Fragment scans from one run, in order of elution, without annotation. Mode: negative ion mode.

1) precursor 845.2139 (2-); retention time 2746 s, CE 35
m/z 563.209 ... 100; 564.260 ... 68; 1128.914 ... 67; 1127.919 ... 57; 565.301 ... 35; 1126.935 ... 25; 678.129 ... 3; 683.300 ... 3; 432.288 ... 3; 828.540 ... 2.

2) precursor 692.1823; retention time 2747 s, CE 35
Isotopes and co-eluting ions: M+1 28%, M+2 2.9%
m/z 563.213 ... 100; 515.521 ... 9; 632.488 ... 8; 678.533 ... 7; 669.365 ... 5; 633.153 ... 5; 516.681 ... 5; 659.314 ... 3; 469.555 ... 3; 336.214 ... 3; 576.371 ... 2; 406.426 ... 2; 588.498 ... 2.

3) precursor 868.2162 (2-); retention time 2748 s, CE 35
m/z 564.335 ... 100; 563.315 ... 98; 1173.146 ... 40; 1174.053 ... 36; 824.552 ... 34; 653.379 ... 24; 1171.869 ... 23; 782.815 ... 20; 850.331 ... 17; 1408.837 ... 16; 791.413 ... 15; 722.363 ... 14; 303.146 ... 14; 416.979 ... 13; 654.596 ... 12; 740.452 ... 11; 748.249 ... 10; 805.419 ... 10; 565.372 ... 10; 851.355 ... 9; 788.457 ... 9; 499.069 ... 9.

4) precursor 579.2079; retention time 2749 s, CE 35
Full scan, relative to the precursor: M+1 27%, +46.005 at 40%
m/z 383.176 ... 100; 561.216 ... 6; 531.179 ... 4.

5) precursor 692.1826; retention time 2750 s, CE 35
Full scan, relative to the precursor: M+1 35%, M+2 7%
m/z 563.281 ... 100.

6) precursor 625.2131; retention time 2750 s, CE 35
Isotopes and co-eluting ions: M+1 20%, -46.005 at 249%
m/z 607.192 ... 100; 326.117 ... 66; 581.008 ... 60; 588.602 ... 56; 593.318 ... 52; 417.305 ... 43; 606.301 ... 38; 479.412 ... 38; 354.975 ... 29; 523.169 ... 29; 534.897 ... 25; 316.742 ... 23; 552.078 ... 22; 433.188 ... 21; 579.256 ... 18; 577.457 ... 17; 565.335 ... 15; 307.950 ... 12; 429.106 ... 12; 530.537 ... 11; 527.079 ... 11; 300.870 ... 10.

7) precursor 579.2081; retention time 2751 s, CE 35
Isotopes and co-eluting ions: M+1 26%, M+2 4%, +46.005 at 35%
m/z 383.202 ... 100; 561.231 ... 8; 531.325 ... 3.

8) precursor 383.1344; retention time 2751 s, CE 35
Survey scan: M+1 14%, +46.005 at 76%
m/z 179.079 ... 100; 163.962 ... 37; 175.006 ... 22; 192.981 ... 10; 160.062 ... 4; 323.188 ... 3; 368.192 ... 3.

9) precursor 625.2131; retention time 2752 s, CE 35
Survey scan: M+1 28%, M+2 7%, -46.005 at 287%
m/z 607.206 ... 100; 581.530 ... 45; 399.176 ... 23; 421.288 ... 18; 450.993 ... 15; 457.416 ... 14; 417.326 ... 14; 470.930 ... 14; 445.511 ... 13; 528.814 ... 12; 579.506 ... 12; 463.199 ... 11; 606.319 ... 10; 353.237 ... 10; 566.573 ... 10; 492.547 ... 10; 474.261 ... 10; 266.856 ... 9; 504.143 ... 9; 403.153 ... 9; 413.478 ... 8; 487.388 ... 8.

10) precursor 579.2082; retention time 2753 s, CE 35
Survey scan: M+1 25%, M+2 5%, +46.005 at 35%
m/z 383.180 ... 100; 561.309 ... 7; 531.316 ... 3.

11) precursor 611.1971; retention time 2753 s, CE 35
m/z 413.187 ... 100; 431.218 ... 40; 457.203 ... 4; 564.266 ... 2.

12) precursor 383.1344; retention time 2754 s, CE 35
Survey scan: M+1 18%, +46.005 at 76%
m/z 179.045 ... 100; 164.080 ... 35; 175.046 ... 29; 193.111 ... 10; 160.066 ... 7; 323.206 ... 6; 368.267 ... 4; 365.049 ... 3; 134.055 ... 2.

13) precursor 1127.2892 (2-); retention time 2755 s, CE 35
m/z 563.467 ... 100; 1109.215 ... 28; 1013.334 ... 27; 1097.255 ... 14; 1108.385 ... 13; 905.638 ... 9; 951.212 ... 7; 819.358 ... 7; 1091.275 ... 4.

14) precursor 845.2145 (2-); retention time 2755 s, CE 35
m/z 563.228 ... 100; 1126.842 ... 79; 677.358 ... 14; 683.051 ... 14; 827.270 ... 8; 800.846 ... 7; 785.348 ... 6; 471.283 ... 6; 725.198 ... 5; 489.266 ... 5; 755.815 ... 5; 799.871 ... 4; 507.515 ... 4; 335.289 ... 4; 455.246 ... 3; 688.364 ... 3; 956.598 ... 3; 716.238 ... 3; 630.428 ... 3; 667.456 ... 3; 798.315 ... 2; 553.215 ... 2.

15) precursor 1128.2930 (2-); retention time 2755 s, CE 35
m/z 563.255 ... 100; 564.353 ... 9; 881.750 ... 3; 526.252 ... 3; 1106.111 ... 2; 391.543 ... 2.

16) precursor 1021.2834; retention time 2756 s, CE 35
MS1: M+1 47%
m/z 669.404 ... 100; 875.501 ... 55; 321.887 ... 49; 727.264 ... 45; 905.057 ... 43; 624.557 ... 38; 634.270 ... 34; 815.920 ... 32; 1003.804 ... 17; 845.548 ... 16; 857.255 ... 13.

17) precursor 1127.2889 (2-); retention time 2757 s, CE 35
m/z 563.266 ... 100; 902.689 ... 9; 873.722 ... 8; 753.690 ... 7; 815.344 ... 7; 947.660 ... 6; 795.242 ... 5; 547.193 ... 5; 573.476 ... 3.

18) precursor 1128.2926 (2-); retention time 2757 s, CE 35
m/z 563.282 ... 100; 564.362 ... 15; 1112.947 ... 9; 1109.677 ... 3; 768.039 ... 3; 966.194 ... 3; 791.442 ... 3; 995.642 ... 2; 819.729 ... 2.

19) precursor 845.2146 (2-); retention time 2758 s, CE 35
m/z 563.218 ... 100; 1126.868 ... 71.

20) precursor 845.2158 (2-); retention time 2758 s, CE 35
m/z 563.280 ... 100; 1126.789 ... 80; 677.357 ... 52; 683.261 ... 28; 800.352 ... 18; 471.382 ... 16; 801.342 ... 16; 827.091 ... 15; 759.340 ... 8; 353.362 ... 8; 577.126 ... 7; 687.399 ... 6; 271.147 ... 6; 782.833 ... 6; 347.231 ... 6; 814.253 ... 5; 702.554 ... 5; 785.401 ... 5; 707.111 ... 5; 489.068 ... 5; 335.404 ... 5; 747.252 ... 4.

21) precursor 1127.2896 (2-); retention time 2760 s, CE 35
m/z 563.198 ... 100; 1104.543 ... 46; 828.767 ... 41; 1037.436 ... 33; 763.247 ... 22; 1005.398 ... 19; 962.285 ... 18; 1082.642 ... 15; 1004.598 ... 13; 979.165 ... 13; 1067.268 ... 12; 713.664 ... 11; 949.390 ... 10; 1083.395 ... 6.

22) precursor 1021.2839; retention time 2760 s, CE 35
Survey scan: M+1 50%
m/z 949.509 ... 100; 961.299 ... 64; 892.271 ... 45; 874.748 ... 30; 990.396 ... 23; 519.292 ... 22; 706.062 ... 18; 809.659 ... 18; 859.463 ... 16.

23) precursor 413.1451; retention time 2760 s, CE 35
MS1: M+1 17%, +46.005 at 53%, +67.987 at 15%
m/z 209.012 ... 100; 193.997 ... 60; 179.042 ... 13; 251.213 ... 2.

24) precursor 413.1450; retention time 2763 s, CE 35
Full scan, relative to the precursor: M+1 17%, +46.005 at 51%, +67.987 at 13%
m/z 209.078 ... 100; 194.021 ... 70; 179.102 ... 14; 160.938 ... 2.

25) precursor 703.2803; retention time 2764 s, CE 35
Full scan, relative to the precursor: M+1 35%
m/z 527.364 ... 100; 685.335 ... 54; 509.320 ... 32; 395.373 ... 26; 233.176 ... 11; 377.356 ... 8; 641.417 ... 7; 643.497 ... 6; 623.369 ... 5; 659.334 ... 3; 341.226 ... 3; 311.210 ... 3.

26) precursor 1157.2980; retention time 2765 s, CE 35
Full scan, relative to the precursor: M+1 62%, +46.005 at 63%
m/z 1139.048 ... 100; 592.718 ... 88; 1116.998 ... 39; 623.626 ... 33; 743.391 ... 27; 1037.219 ... 23; 1109.465 ... 20; 1113.879 ... 19; 994.437 ... 15; 672.645 ... 14; 563.466 ... 14; 739.160 ... 11; 725.491 ... 10; 1140.136 ... 7; 627.287 ... 6; 1127.601 ... 5.

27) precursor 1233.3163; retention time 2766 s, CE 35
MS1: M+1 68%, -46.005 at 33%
m/z 1213.036 ... 100; 1170.477 ... 52; 962.974 ... 39; 579.306 ... 30; 1189.148 ... 22; 473.098 ... 20; 1093.694 ... 17.

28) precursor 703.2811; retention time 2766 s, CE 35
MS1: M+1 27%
m/z 527.328 ... 100; 685.332 ... 54; 509.241 ... 33; 395.350 ... 28; 641.441 ... 15; 643.438 ... 9; 233.199 ... 9; 377.213 ... 7; 623.321 ... 4; 667.467 ... 2.

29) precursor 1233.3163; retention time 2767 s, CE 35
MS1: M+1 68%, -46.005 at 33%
m/z 536.302 ... 100; 637.577 ... 52; 1189.403 ... 43; 1213.501 ... 39; 896.489 ... 34; 1214.164 ... 34; 564.950 ... 32; 793.636 ... 31; 876.378 ... 30; 1071.385 ... 22; 934.618 ... 17; 1192.484 ... 16; 703.477 ... 16; 583.156 ... 14; 1043.818 ... 11; 1161.388 ... 11; 486.355 ... 7.

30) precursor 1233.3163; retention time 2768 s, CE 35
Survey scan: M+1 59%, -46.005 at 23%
m/z 1212.142 ... 100; 1189.323 ... 49; 995.510 ... 48; 1213.401 ... 44; 1036.843 ... 44; 647.477 ... 42; 1011.640 ... 39.

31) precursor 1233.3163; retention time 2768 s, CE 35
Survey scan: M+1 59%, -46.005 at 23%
m/z 1214.357 ... 100; 1203.535 ... 85; 1071.563 ... 79; 953.655 ... 64; 858.473 ... 55; 1104.065 ... 49; 616.109 ... 45; 743.421 ... 38; 1164.662 ... 31; 933.410 ... 31; 1113.078 ... 27; 1171.760 ... 15; 800.193 ... 14; 1101.404 ... 13; 922.125 ... 9.

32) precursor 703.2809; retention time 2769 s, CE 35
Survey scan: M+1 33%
m/z 527.415 ... 100; 685.299 ... 51; 509.368 ... 37; 395.299 ... 25; 233.112 ... 10; 641.317 ... 9; 377.306 ... 7; 643.389 ... 5; 571.438 ... 3; 623.475 ... 2; 667.427 ... 2.

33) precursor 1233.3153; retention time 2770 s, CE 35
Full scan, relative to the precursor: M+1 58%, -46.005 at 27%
m/z 950.882 ... 100; 1023.411 ... 45; 1212.684 ... 45; 1211.897 ... 37; 800.649 ... 29; 1188.988 ... 28; 1070.433 ... 23; 1213.385 ... 16; 1104.449 ... 15; 1215.837 ... 11.

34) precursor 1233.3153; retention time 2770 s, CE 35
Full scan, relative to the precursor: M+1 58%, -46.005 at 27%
m/z 1186.103 ... 100; 598.392 ... 56; 785.360 ... 53; 681.654 ... 45; 1146.550 ... 33; 542.379 ... 31; 1071.541 ... 24; 925.890 ... 23; 1160.359 ... 21; 429.979 ... 20; 909.437 ... 20; 913.668 ... 20; 964.422 ... 19; 1213.396 ... 18; 934.252 ... 18; 639.933 ... 15; 714.241 ... 10.

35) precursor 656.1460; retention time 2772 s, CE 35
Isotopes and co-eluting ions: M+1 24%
m/z 593.216 ... 100; 446.841 ... 7; 606.081 ... 5; 336.973 ... 4; 637.794 ... 4; 445.361 ... 3; 498.438 ... 3; 361.385 ... 3; 594.651 ... 3; 399.286 ... 3; 357.178 ... 2; 536.059 ... 2.

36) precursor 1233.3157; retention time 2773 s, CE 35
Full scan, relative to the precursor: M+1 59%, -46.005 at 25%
m/z 1049.417 ... 100; 1190.721 ... 33; 551.287 ... 15; 1078.898 ... 15; 965.276 ... 14.

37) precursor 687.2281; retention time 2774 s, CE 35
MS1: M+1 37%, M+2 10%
m/z 311.108 ... 100; 507.283 ... 73; 657.352 ... 7; 327.259 ... 4; 525.259 ... 2.

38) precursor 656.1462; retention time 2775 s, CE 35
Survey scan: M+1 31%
m/z 593.219 ... 100; 447.265 ... 6; 638.648 ... 6; 570.299 ... 6; 448.179 ... 5; 575.606 ... 5; 610.190 ... 4; 297.209 ... 3; 491.944 ... 3; 514.369 ... 3; 439.314 ... 3; 430.227 ... 2; 463.206 ... 2.

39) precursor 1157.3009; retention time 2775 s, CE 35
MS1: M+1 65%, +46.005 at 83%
m/z 1139.524 ... 100; 563.330 ... 57; 593.079 ... 33; 725.414 ... 25; 1127.308 ... 24; 1111.901 ... 21; 857.641 ... 20; 1112.507 ... 20; 1113.953 ... 19; 722.223 ... 15; 1109.497 ... 14; 981.466 ... 12; 906.961 ... 11; 1083.778 ... 10; 1138.353 ... 10; 562.386 ... 7.

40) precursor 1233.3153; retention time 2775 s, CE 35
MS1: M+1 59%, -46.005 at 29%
m/z 1164.242 ... 100; 1157.657 ... 68; 748.555 ... 54; 1205.229 ... 44; 1083.561 ... 43; 535.206 ... 36; 1174.545 ... 28; 923.424 ... 23; 1214.308 ... 19; 814.840 ... 19; 639.524 ... 18; 1073.500 ... 16; 397.173 ... 14; 704.377 ... 14; 791.451 ... 13; 1189.879 ... 13; 703.365 ... 12; 859.256 ... 12; 743.397 ... 10; 1054.420 ... 10.

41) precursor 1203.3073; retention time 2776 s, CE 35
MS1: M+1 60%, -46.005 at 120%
m/z 1184.033 ... 100; 901.528 ... 65; 1048.593 ... 54; 1172.783 ... 50; 653.078 ... 50; 1026.233 ... 39; 669.535 ... 39; 1159.206 ... 36; 439.443 ... 36; 1016.310 ... 33; 1033.260 ... 22; 1182.136 ... 22; 475.379 ... 21; 888.935 ... 20; 1005.243 ... 20; 763.247 ... 18; 1037.963 ... 17; 609.772 ... 7.

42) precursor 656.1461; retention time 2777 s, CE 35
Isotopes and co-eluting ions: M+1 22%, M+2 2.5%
m/z 593.218 ... 100; 443.418 ... 16; 535.087 ... 8; 612.633 ... 6; 447.305 ... 6; 445.375 ... 6; 494.398 ... 4; 488.214 ... 3; 481.565 ... 3; 399.271 ... 3; 626.068 ... 3; 295.222 ... 3; 311.059 ... 3; 477.449 ... 3; 607.840 ... 3; 479.554 ... 3; 624.771 ... 2; 293.146 ... 2.

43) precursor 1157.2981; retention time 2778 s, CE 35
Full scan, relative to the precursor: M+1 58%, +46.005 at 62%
m/z 1109.082 ... 100; 1113.549 ... 88; 738.485 ... 39; 1103.562 ... 34; 773.127 ... 34; 1127.502 ... 33; 520.208 ... 22; 844.394 ... 15; 1093.475 ... 14; 1139.645 ... 13; 563.522 ... 13; 909.112 ... 10; 952.213 ... 8; 851.302 ... 8; 976.803 ... 8; 646.322 ... 7; 592.643 ... 6; 975.396 ... 6; 883.299 ... 6; 1138.362 ... 4.

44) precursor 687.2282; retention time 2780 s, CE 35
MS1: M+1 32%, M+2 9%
m/z 311.132 ... 100; 507.270 ... 51; 508.303 ... 51; 312.145 ... 34; 327.141 ... 3; 296.101 ... 3; 658.214 ... 2.

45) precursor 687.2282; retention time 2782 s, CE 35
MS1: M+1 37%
m/z 311.138 ... 100; 507.217 ... 65; 508.213 ... 25; 312.127 ... 21; 327.170 ... 3; 296.181 ... 2.

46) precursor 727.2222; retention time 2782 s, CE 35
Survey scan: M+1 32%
m/z 708.331 ... 100; 493.262 ... 82; 709.436 ... 39; 463.285 ... 34; 547.263 ... 33; 690.386 ... 29; 565.319 ... 23; 655.063 ... 18; 696.318 ... 17; 666.447 ... 13; 475.209 ... 13; 682.383 ... 12; 691.293 ... 8; 648.349 ... 8; 683.535 ... 8; 581.352 ... 7; 681.137 ... 6; 579.963 ... 6; 433.104 ... 5; 551.422 ... 5; 651.467 ... 4; 665.101 ... 4.

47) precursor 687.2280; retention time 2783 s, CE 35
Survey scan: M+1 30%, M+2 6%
m/z 311.128 ... 100; 507.233 ... 58; 508.217 ... 40; 312.129 ... 26; 296.149 ... 2; 327.221 ... 2.

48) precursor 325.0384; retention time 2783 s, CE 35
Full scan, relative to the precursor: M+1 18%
m/z 245.096 ... 100.

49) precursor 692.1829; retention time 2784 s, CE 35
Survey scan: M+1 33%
m/z 563.305 ... 100; 335.193 ... 36; 336.178 ... 10; 515.434 ... 8; 645.942 ... 7; 673.345 ... 6; 511.172 ... 6; 674.385 ... 5; 273.220 ... 5; 516.671 ... 5; 314.261 ... 5; 312.127 ... 3; 508.573 ... 3; 313.302 ... 3; 479.388 ... 3; 524.418 ... 3; 390.062 ... 2; 576.630 ... 2; 298.223 ... 2; 631.073 ... 2; 231.215 ... 2; 226.994 ... 2.

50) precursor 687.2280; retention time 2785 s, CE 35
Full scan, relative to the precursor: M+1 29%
m/z 311.110 ... 100; 312.135 ... 75; 508.212 ... 60; 509.246 ... 54; 313.193 ... 31; 507.268 ... 30; 327.128 ... 3; 526.255 ... 2.

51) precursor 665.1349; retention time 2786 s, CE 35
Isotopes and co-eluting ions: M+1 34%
m/z 488.864 ... 100; 647.041 ... 57; 620.646 ... 51; 619.330 ... 39; 621.455 ... 35; 465.351 ... 31; 647.729 ... 17; 457.225 ... 14; 583.648 ... 14; 535.097 ... 13; 327.249 ... 12; 507.526 ... 12; 383.157 ... 12; 602.979 ... 11; 445.425 ... 11; 557.310 ... 10; 306.071 ... 10; 471.314 ... 9; 632.771 ... 9; 631.157 ... 8; 195.050 ... 8; 575.582 ... 8.

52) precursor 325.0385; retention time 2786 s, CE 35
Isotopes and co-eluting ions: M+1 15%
m/z 245.085 ... 100.

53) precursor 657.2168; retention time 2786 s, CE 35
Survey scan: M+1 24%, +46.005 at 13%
m/z 477.224 ... 100; 281.077 ... 49; 447.176 ... 22; 311.140 ... 11; 507.250 ... 7; 594.358 ... 7; 459.376 ... 3; 627.344 ... 3; 494.582 ... 3; 639.332 ... 2; 495.433 ... 2; 295.007 ... 2.

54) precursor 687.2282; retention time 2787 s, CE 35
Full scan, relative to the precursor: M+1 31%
m/z 311.140 ... 100; 508.234 ... 80; 312.129 ... 78; 507.244 ... 35; 509.277 ... 31; 313.140 ... 18; 328.186 ... 3; 526.264 ... 2.

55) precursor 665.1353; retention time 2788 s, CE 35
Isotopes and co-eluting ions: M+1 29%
m/z 489.374 ... 100; 647.571 ... 35; 417.141 ... 30; 646.504 ... 22; 388.921 ... 17; 485.464 ... 16; 497.407 ... 16; 402.458 ... 13; 495.461 ... 12; 383.323 ... 10; 541.390 ... 9; 603.136 ... 5; 620.949 ... 4; 241.044 ... 4; 318.294 ... 4; 325.311 ... 3; 277.002 ... 3; 228.220 ... 3; 445.471 ... 3; 307.334 ... 3; 533.657 ... 3.

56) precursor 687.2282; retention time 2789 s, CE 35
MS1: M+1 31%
m/z 311.087 ... 100; 312.133 ... 76; 508.227 ... 72; 507.233 ... 32; 509.298 ... 30; 313.221 ... 19; 490.144 ... 3; 328.145 ... 3.

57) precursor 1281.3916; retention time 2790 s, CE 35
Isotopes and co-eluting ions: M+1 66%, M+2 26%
m/z 1014.934 ... 100; 639.180 ... 64; 1101.799 ... 39; 1219.637 ... 20.

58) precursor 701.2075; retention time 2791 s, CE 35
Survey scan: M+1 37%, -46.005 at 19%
m/z 311.173 ... 100; 507.278 ... 76; 657.261 ... 22; 597.257 ... 9; 493.313 ... 9; 639.285 ... 6; 683.410 ... 5; 389.187 ... 4; 489.320 ... 4; 297.023 ... 4; 533.101 ... 3; 539.476 ... 3; 341.182 ... 2.

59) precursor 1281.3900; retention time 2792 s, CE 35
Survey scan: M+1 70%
m/z 906.317 ... 100; 650.663 ... 71; 1264.544 ... 65.

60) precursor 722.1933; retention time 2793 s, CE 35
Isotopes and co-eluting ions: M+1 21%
m/z 563.215 ... 100; 564.378 ... 35; 545.310 ... 7; 704.599 ... 7; 703.267 ... 6; 546.534 ... 5; 661.086 ... 3.

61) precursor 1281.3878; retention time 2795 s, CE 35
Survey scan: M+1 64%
m/z 757.302 ... 100.

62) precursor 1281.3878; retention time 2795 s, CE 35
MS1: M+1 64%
m/z 1034.432 ... 100; 743.328 ... 71; 880.491 ... 32.

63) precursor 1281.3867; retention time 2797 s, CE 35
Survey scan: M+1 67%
m/z 688.462 ... 100; 529.381 ... 23.

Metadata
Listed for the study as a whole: Petroselinum crispum, blank sample
MS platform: LTQ-FT (Thermo Fisher Scientific)
Run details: treatment: cultivation shelf grown; organism: Petroselinum crispum; cultivar: Paramount; tissue: root
Title: LC-MS analysis of parsley
Accession: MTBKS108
